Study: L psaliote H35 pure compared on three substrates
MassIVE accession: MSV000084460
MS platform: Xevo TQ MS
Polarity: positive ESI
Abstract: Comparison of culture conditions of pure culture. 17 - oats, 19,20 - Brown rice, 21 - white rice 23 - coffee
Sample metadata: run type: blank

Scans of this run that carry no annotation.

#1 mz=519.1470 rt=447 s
147.065; 9%
150.043; 3%
207.027; 4%
209.027; 4%
221.096; 4%
223.063; 4%
225.034; 3%
281.050; 100%
282.055; 19%
283.049; 14%
326.960; 12%
326.978; 7%
327.956; 4%
341.012; 16%
341.033; 5%
360.034; 3%
415.038; 12%
417.037; 4%

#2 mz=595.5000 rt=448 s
107.085; 47%
171.112; 76%
179.088; 93%
181.106; 100%
183.115; 63%
188.107; 73%
213.109; 73%
281.187; 44%
295.248; 93%
307.276; 58%
343.290; 47%
503.425; 44%
513.301; 47%
523.377; 51%
540.456; 67%
543.468; 60%
577.457; 93%
578.453; 60%

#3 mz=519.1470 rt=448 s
73.049; 4%
147.066; 8%
149.043; 5%
207.036; 5%
223.062; 6%
265.023; 6%
281.036; 27%
281.050; 100%
281.183; 6%
282.047; 23%
283.056; 8%
326.960; 21%
326.978; 7%
328.962; 6%
341.020; 13%
342.014; 8%
415.037; 18%
416.036; 6%

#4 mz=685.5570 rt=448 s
301.207; 7%
349.238; 100%
349.378; 12%
350.243; 12%
380.235; 13%
405.243; 13%
405.267; 22%
431.186; 6%
433.255; 6%
475.351; 7%
494.389; 8%
496.786; 20%
523.273; 7%
583.426; 11%
639.428; 7%
656.479; 6%
666.658; 12%
668.453; 7%

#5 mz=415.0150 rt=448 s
97.068; 5%
137.102; 14%
160.076; 13%
175.088; 7%
323.179; 7%
326.965; 100%
327.081; 12%
327.193; 4%
327.965; 41%
328.963; 39%
328.975; 15%
329.947; 4%
344.980; 12%
389.252; 5%
399.011; 15%
413.296; 4%
413.315; 5%
413.331; 6%

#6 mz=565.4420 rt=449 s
197.094; 14%
207.115; 17%
221.087; 34%
221.134; 56%
235.112; 21%
239.232; 25%
249.124; 42%
249.169; 17%
259.149; 21%
277.139; 38%
277.158; 71%
294.186; 19%
309.188; 100%
309.340; 25%
310.185; 14%
310.303; 16%
533.395; 41%
551.445; 14%

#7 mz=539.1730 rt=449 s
148.062; 10%
148.076; 9%
224.075; 6%
281.050; 64%
282.031; 6%
282.053; 46%
283.047; 100%
283.262; 6%
284.036; 6%
284.054; 30%
326.962; 7%
328.971; 13%
342.023; 11%
344.007; 7%
417.030; 40%
418.044; 10%
505.101; 7%
507.099; 7%

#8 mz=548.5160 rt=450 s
84.084; 9%
135.119; 15%
151.149; 9%
239.140; 12%
247.240; 14%
259.245; 14%
264.284; 9%
272.257; 14%
276.268; 100%
277.162; 34%
277.271; 27%
294.277; 23%
338.298; 11%
429.327; 9%
530.486; 11%
530.511; 9%
531.494; 20%
533.395; 13%

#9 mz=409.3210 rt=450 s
119.089; 36%
131.082; 42%
133.102; 66%
139.143; 40%
151.077; 34%
189.094; 32%
214.132; 36%
225.167; 36%
242.280; 46%
253.166; 32%
255.174; 54%
266.191; 46%
267.175; 38%
281.188; 42%
285.180; 32%
292.313; 52%
341.273; 38%
379.295; 100%

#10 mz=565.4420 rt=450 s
93.035; 18%
143.082; 26%
167.086; 20%
169.095; 31%
175.074; 21%
208.121; 18%
221.132; 31%
235.107; 26%
249.132; 39%
251.138; 20%
277.157; 70%
278.159; 25%
295.155; 18%
309.186; 100%
310.190; 47%
327.194; 54%
531.508; 18%
537.428; 17%

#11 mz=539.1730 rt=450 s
73.048; 6%
147.060; 8%
147.070; 6%
165.210; 5%
221.081; 4%
281.048; 30%
282.054; 24%
283.049; 100%
284.049; 20%
285.041; 5%
327.963; 4%
328.967; 4%
343.018; 8%
416.010; 6%
417.037; 25%
418.048; 6%
505.111; 8%
506.105; 10%

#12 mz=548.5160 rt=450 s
84.082; 5%
105.070; 6%
142.117; 14%
143.157; 7%
149.138; 7%
219.211; 6%
221.136; 6%
239.145; 7%
259.237; 11%
259.248; 16%
267.172; 6%
272.258; 16%
276.270; 100%
277.151; 10%
277.273; 33%
294.274; 19%
295.165; 7%
530.498; 13%

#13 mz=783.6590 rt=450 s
86.098; 10%
124.999; 7%
184.074; 100%
185.076; 11%

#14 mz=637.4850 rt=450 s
123.009; 39%
161.072; 40%
183.116; 53%
227.084; 40%
246.113; 47%
249.153; 53%
257.075; 100%
277.164; 40%
282.236; 82%
311.292; 47%
339.287; 58%
378.381; 42%
381.238; 36%
461.122; 38%
461.195; 38%
498.237; 40%
606.434; 42%
622.476; 40%

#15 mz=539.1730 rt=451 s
147.067; 26%
221.089; 8%
223.086; 7%
281.051; 55%
281.178; 9%
282.053; 40%
283.049; 100%
284.048; 21%
328.953; 7%
328.970; 9%
329.966; 7%
343.010; 11%
415.036; 9%
416.029; 9%
417.020; 7%
417.043; 17%
418.033; 8%
505.101; 8%

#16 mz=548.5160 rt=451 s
236.125; 8%
239.138; 4%
247.249; 7%
249.249; 5%
259.243; 12%
272.244; 5%
272.263; 14%
273.286; 4%
276.268; 100%
277.271; 14%
295.283; 5%
342.310; 4%
350.298; 6%
368.312; 6%
530.483; 8%
530.511; 5%
533.397; 10%
533.511; 4%

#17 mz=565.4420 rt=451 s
175.068; 24%
197.099; 16%
221.131; 28%
233.128; 20%
235.114; 17%
236.119; 28%
249.170; 18%
250.168; 17%
263.140; 15%
277.159; 58%
278.163; 17%
295.168; 14%
309.184; 100%
310.187; 22%
315.286; 17%
327.202; 22%
533.395; 18%
534.406; 14%

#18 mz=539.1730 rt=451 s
147.070; 20%
149.061; 25%
222.188; 16%
266.017; 16%
281.034; 34%
281.051; 59%
282.051; 51%
283.047; 100%
283.067; 14%
284.026; 15%
284.052; 42%
328.962; 22%
330.960; 14%
343.011; 17%
345.010; 24%
417.035; 61%
418.032; 50%
522.353; 13%

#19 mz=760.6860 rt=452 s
184.075; 5%
236.147; 7%
480.367; 48%
481.373; 10%
498.380; 100%
499.383; 35%
500.392; 11%
672.521; 5%

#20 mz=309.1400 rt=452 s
145.098; 45%
158.153; 25%
161.054; 21%
172.121; 22%
215.110; 32%
223.110; 49%
235.102; 21%
235.116; 21%
237.141; 23%
243.208; 21%
249.163; 100%
250.166; 21%
260.150; 27%
277.154; 84%
278.158; 37%
281.179; 20%
291.173; 22%
293.278; 49%

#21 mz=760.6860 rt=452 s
184.071; 7%
236.145; 11%
480.369; 19%
480.392; 4%
481.377; 7%
482.370; 3%
496.929; 3%
498.379; 100%
499.384; 29%
500.396; 13%
501.405; 4%

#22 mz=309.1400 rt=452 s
161.061; 37%
163.078; 18%
182.100; 19%
193.100; 18%
225.117; 18%
227.105; 66%
237.122; 45%
249.133; 80%
249.160; 100%
249.170; 43%
250.166; 72%
251.174; 24%
259.145; 26%
266.993; 43%
277.157; 99%
278.150; 41%
281.180; 34%
283.279; 27%

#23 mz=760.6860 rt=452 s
236.149; 9%
470.936; 3%
480.368; 28%
481.371; 8%
498.379; 100%
499.379; 23%
500.394; 11%

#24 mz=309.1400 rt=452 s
125.039; 43%
131.083; 30%
160.119; 30%
167.094; 61%
184.124; 43%
186.100; 34%
208.116; 44%
217.096; 31%
233.127; 34%
239.176; 44%
249.157; 40%
253.157; 31%
265.024; 28%
268.019; 46%
270.268; 34%
277.159; 100%
277.276; 54%
278.169; 47%

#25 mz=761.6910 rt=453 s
144.105; 3%
236.152; 11%
480.367; 35%
481.365; 4%
481.389; 3%
482.383; 2%
498.377; 100%
499.381; 24%
500.385; 13%

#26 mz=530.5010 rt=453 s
161.135; 4%
179.088; 5%
195.084; 5%
237.127; 4%
249.130; 21%
259.247; 10%
260.231; 4%
272.255; 4%
276.267; 85%
276.298; 3%
277.149; 12%
277.163; 13%
277.272; 26%
278.257; 3%
295.169; 7%
491.304; 3%
517.391; 3%
530.494; 100%

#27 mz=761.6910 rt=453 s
86.095; 4%
236.142; 22%
480.369; 51%
481.357; 13%
481.387; 8%
482.373; 6%
498.378; 100%
498.438; 3%
499.382; 35%
500.386; 14%

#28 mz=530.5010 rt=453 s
119.083; 2%
146.065; 4%
179.081; 3%
193.103; 3%
207.079; 3%
225.093; 4%
234.102; 3%
249.126; 12%
249.163; 2%
250.124; 7%
259.237; 2%
259.249; 3%
276.270; 100%
277.158; 15%
277.276; 24%
278.167; 3%
502.498; 3%
530.499; 43%

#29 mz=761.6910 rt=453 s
144.096; 2%
236.149; 14%
480.368; 39%
481.370; 15%
482.368; 2%
498.377; 100%
499.383; 37%
500.388; 22%

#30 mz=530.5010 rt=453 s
129.072; 3%
133.099; 6%
178.067; 3%
179.185; 3%
221.129; 4%
249.124; 14%
259.236; 27%
259.249; 8%
260.246; 5%
272.262; 3%
276.269; 100%
277.156; 17%
277.272; 25%
277.285; 6%
295.186; 3%
362.304; 4%
503.511; 3%
530.493; 70%
